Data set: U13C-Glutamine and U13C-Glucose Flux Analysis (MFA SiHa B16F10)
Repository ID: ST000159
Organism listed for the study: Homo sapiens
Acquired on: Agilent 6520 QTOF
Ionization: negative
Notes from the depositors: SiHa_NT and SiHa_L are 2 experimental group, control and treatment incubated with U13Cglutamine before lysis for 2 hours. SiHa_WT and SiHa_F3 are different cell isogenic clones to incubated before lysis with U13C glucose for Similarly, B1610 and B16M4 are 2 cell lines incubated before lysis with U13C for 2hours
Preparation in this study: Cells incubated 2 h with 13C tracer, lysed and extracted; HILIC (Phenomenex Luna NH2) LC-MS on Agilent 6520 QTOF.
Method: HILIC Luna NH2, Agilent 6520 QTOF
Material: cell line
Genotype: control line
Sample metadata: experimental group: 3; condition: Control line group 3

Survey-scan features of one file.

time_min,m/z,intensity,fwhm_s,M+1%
28.63,519.106,1.0e3,13,-
28.65,369.240,1.5e3,38,-
28.65,473.285,1.2e3,20,-
28.65,313.254,1.1e3,28,-
28.67,270.880,1.6e3,9,-
28.67,312.984,1.5e3,23,-
28.67,209.065,1.1e3,9,-
28.67,361.187,1.0e3,29,-
28.70,253.021,2.0e3,39,-
28.70,241.214,1.2e3,7,-
28.70,639.206,1.1e3,41,-
28.70,830.600,1.1e3,51,-
28.72,138.935,1.2e3,28,-
28.75,235.181,2.4e3,41,-
28.75,833.518,1.2e3,14,-
28.77,465.148,1.6e3,13,-
28.77,325.027,1.5e3,30,-
28.77,517.087,1.3e3,4,-
28.77,268.153,1.3e3,11,-
28.77,662.221,1.1e3,42,68
28.78,660.201,1.5e3,83,67
28.78,177.035,1.4e3,10,-
28.78,356.994,1.3e3,35,-
28.78,265.002,1.2e3,8,-
28.78,354.852,1.1e3,6,-
28.82,535.809,1.2e3,60,-
28.83,255.232,2.4e3,61,-
28.83,120.038,2.3e3,12,-
28.83,968.002,1.5e3,8,-
28.83,880.022,1.5e3,49,-
28.85,883.531,1.8e3,31,58
28.87,659.198,2.7e3,78,-
28.90,247.048,1.9e3,6,-
28.92,407.265,1.2e3,43,-
28.93,465.145,1.6e3,9,-
28.95,769.556,2.0e3,84,-
28.97,270.881,1.9e3,23,-
28.98,726.541,1.2e3,71,-
29.00,176.928,1.4e3,26,-
29.02,264.007,1.3e3,116,-
